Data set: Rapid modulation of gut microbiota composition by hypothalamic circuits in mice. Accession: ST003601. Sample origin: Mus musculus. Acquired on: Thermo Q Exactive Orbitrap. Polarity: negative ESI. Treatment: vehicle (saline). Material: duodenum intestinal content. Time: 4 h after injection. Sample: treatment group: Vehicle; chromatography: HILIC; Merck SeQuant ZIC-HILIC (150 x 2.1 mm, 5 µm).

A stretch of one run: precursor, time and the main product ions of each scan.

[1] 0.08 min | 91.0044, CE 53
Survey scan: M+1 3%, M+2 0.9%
peak(65.364, 100)

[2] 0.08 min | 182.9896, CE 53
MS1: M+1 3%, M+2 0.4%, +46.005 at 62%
peak(68.996, 100)  peak(112.987, 29)

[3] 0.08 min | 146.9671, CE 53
peak(61.988, 100)

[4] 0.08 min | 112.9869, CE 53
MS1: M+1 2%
peak(68.996, 100)  peak(112.987, 5)

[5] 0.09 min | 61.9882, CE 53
peak(61.988, 100)

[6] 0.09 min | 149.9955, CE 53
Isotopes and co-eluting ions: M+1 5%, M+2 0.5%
peak(91.993, 21)  peak(106.006, 41)  peak(108.053, 15)
peak(149.996, 100)

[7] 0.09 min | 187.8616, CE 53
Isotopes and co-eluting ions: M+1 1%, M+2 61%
peak(61.988, 100)  peak(141.869, 54)  peak(152.886, 5)
peak(159.880, 42)  peak(180.979, 5)

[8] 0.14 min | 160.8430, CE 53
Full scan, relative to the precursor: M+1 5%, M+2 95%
peak(54.418, 8)  peak(57.289, 8)  peak(117.210, 10)
peak(147.775, 10)  peak(160.843, 100)

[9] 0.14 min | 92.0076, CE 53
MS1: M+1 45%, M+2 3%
peak(56.707, 68)  peak(60.880, 86)  peak(67.322, 100)
peak(67.485, 88)  peak(70.319, 88)  peak(76.210, 91)
peak(82.471, 94)

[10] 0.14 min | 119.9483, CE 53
peak(61.988, 100)

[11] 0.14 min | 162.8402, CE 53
peak(61.988, 100)  peak(162.840, 31)

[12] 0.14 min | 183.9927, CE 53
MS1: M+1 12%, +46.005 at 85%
peak(68.996, 100)  peak(69.999, 36)  peak(91.992, 6)
peak(112.987, 11)  peak(113.990, 18)

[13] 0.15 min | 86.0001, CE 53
peak(52.247, 6)  peak(55.641, 6)  peak(61.246, 7)
peak(74.292, 6)  peak(86.000, 100)

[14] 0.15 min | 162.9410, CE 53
peak(61.988, 100)

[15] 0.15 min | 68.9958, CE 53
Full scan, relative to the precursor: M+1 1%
peak(50.220, 92)  peak(52.563, 100)  peak(56.629, 94)

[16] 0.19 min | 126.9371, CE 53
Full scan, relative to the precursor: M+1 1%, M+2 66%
peak(78.529, 9)  peak(82.947, 100)

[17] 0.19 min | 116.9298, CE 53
peak(73.030, 12)  peak(99.927, 100)  peak(116.930, 59)

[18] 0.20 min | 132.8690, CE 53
peak(68.996, 100)  peak(71.014, 16)  peak(74.920, 5)
peak(76.966, 5)  peak(85.904, 6)  peak(112.987, 13)
peak(115.005, 16)  peak(132.869, 77)

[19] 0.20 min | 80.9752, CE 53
peak(50.948, 97)  peak(60.337, 97)  peak(67.157, 98)
peak(68.385, 100)

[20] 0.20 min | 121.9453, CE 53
peak(61.988, 100)

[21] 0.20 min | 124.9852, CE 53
peak(61.988, 100)  peak(96.961, 18)

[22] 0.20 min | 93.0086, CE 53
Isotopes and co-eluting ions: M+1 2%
peak(64.007, 29)  peak(65.015, 99)  peak(65.998, 30)
peak(93.010, 100)

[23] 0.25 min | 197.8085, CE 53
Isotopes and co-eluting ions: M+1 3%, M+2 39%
peak(61.988, 57)  peak(68.996, 15)  peak(69.012, 11)
peak(70.963, 14)  peak(83.900, 15)  peak(91.990, 23)
peak(135.941, 16)  peak(141.891, 13)  peak(160.844, 39)
peak(161.951, 16)  peak(162.840, 100)  peak(197.809, 27)

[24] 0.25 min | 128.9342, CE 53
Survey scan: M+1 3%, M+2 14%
peak(50.933, 11)  peak(59.959, 12)  peak(84.944, 100)
peak(91.990, 13)  peak(99.927, 18)

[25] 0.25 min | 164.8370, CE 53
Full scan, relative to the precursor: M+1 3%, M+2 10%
peak(61.988, 87)  peak(65.999, 31)  peak(89.971, 34)
peak(91.991, 30)  peak(144.099, 31)  peak(164.838, 100)

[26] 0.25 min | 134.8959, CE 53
peak(81.921, 11)  peak(92.026, 40)  peak(99.927, 62)
peak(134.896, 100)

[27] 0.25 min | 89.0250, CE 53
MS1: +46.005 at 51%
peak(58.469, 20)  peak(59.943, 18)  peak(62.307, 19)
peak(89.025, 100)

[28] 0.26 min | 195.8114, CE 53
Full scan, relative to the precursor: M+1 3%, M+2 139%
peak(60.897, 13)  peak(61.988, 25)  peak(91.031, 17)
peak(91.092, 15)  peak(102.039, 16)  peak(160.843, 100)
peak(195.812, 27)

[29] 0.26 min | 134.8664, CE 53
peak(65.015, 14)  peak(86.016, 8)  peak(91.991, 16)
peak(92.026, 23)  peak(99.927, 53)  peak(116.934, 8)
peak(126.906, 8)  peak(134.867, 100)

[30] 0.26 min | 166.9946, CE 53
peak(50.188, 15)  peak(50.584, 16)  peak(53.275, 14)
peak(56.289, 15)  peak(64.965, 15)  peak(68.996, 100)
peak(84.767, 14)  peak(125.098, 16)

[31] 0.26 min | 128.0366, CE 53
peak(53.227, 27)  peak(61.766, 28)  peak(65.052, 25)
peak(75.895, 37)  peak(81.626, 33)  peak(128.037, 100)

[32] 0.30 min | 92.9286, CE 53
peak(62.981, 21)  peak(64.007, 36)  peak(65.015, 100)
peak(65.999, 22)  peak(92.929, 72)

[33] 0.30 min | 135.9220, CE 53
peak(61.988, 100)  peak(91.992, 14)  peak(100.927, 6)

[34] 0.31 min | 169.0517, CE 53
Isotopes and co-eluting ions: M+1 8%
peak(57.474, 56)  peak(91.992, 100)  peak(110.068, 62)
peak(119.504, 59)  peak(156.132, 57)

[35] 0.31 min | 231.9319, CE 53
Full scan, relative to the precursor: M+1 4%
peak(58.378, 6)  peak(61.988, 100)  peak(79.865, 6)
peak(84.579, 7)  peak(91.990, 17)  peak(99.927, 19)

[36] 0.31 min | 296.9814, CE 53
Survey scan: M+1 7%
peak(68.996, 100)  peak(78.937, 11)  peak(79.958, 14)
peak(119.052, 19)  peak(147.035, 12)  peak(170.905, 11)
peak(183.013, 24)  peak(215.117, 12)

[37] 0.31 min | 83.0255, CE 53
peak(68.485, 13)  peak(68.912, 17)  peak(71.274, 11)
peak(78.505, 12)  peak(83.026, 100)

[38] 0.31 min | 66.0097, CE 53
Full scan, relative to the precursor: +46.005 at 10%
peak(66.010, 100)

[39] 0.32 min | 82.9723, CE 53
peak(51.809, 99)  peak(66.510, 100)  peak(81.251, 98)

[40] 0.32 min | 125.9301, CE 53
peak(65.999, 29)  peak(71.696, 20)  peak(74.707, 21)
peak(91.989, 24)  peak(125.930, 100)

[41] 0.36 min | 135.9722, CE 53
peak(51.011, 5)  peak(61.988, 100)  peak(82.986, 6)
peak(91.993, 10)  peak(104.034, 5)  peak(135.972, 15)

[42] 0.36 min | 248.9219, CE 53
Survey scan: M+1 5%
peak(61.988, 43)  peak(91.992, 31)  peak(94.063, 26)
peak(99.927, 100)  peak(100.113, 25)  peak(115.154, 29)
peak(141.958, 31)  peak(223.901, 27)

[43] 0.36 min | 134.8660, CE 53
peak(65.015, 12)  peak(66.009, 6)  peak(91.989, 8)
peak(91.994, 9)  peak(92.026, 24)  peak(95.099, 8)
peak(99.927, 47)  peak(134.867, 100)

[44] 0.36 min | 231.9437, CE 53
peak(51.942, 5)  peak(61.988, 100)  peak(99.927, 17)
peak(156.962, 7)  peak(192.882, 7)  peak(229.799, 9)

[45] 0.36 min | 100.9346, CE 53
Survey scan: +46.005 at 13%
peak(54.484, 61)  peak(60.426, 59)  peak(63.956, 64)
peak(65.800, 55)  peak(69.475, 60)  peak(84.268, 65)
peak(100.935, 100)

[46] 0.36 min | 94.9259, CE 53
peak(83.693, 47)  peak(94.926, 100)

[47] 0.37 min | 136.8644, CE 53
peak(65.999, 30)  peak(79.958, 19)  peak(91.991, 28)
peak(99.927, 37)  peak(136.864, 100)

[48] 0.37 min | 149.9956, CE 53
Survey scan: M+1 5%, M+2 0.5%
peak(55.167, 41)  peak(65.717, 44)  peak(91.993, 100)
peak(100.583, 48)

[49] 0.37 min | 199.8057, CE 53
peak(61.988, 53)  peak(91.993, 73)  peak(118.877, 51)
peak(120.021, 50)  peak(162.841, 100)  peak(164.838, 65)
peak(199.806, 84)

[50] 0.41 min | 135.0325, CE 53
peak(65.015, 40)  peak(91.990, 31)  peak(92.026, 56)
peak(99.927, 100)  peak(135.033, 38)

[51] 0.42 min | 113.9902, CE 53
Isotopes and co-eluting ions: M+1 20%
peak(68.996, 91)  peak(69.999, 99)  peak(91.993, 100)
peak(103.901, 41)

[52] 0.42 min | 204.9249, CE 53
peak(61.988, 100)  peak(82.949, 10)  peak(91.989, 24)
peak(91.994, 19)  peak(109.920, 13)

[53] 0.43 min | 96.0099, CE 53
peak(50.003, 54)  peak(68.014, 100)  peak(91.993, 21)
peak(96.010, 40)

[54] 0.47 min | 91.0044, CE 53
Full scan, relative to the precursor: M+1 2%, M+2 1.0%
peak(51.062, 75)  peak(75.734, 83)  peak(78.313, 77)
peak(86.002, 100)

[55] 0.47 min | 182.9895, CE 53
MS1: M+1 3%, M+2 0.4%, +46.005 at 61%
peak(68.996, 100)  peak(112.987, 27)

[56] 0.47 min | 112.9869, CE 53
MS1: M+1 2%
peak(68.996, 100)

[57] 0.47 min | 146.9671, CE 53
peak(61.988, 100)

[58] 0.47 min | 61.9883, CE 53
peak(61.988, 100)

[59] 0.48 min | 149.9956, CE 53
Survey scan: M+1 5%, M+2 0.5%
peak(58.942, 15)  peak(91.989, 34)  peak(91.994, 20)
peak(106.006, 53)  peak(149.996, 100)

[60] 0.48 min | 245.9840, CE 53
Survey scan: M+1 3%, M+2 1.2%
peak(61.988, 100)
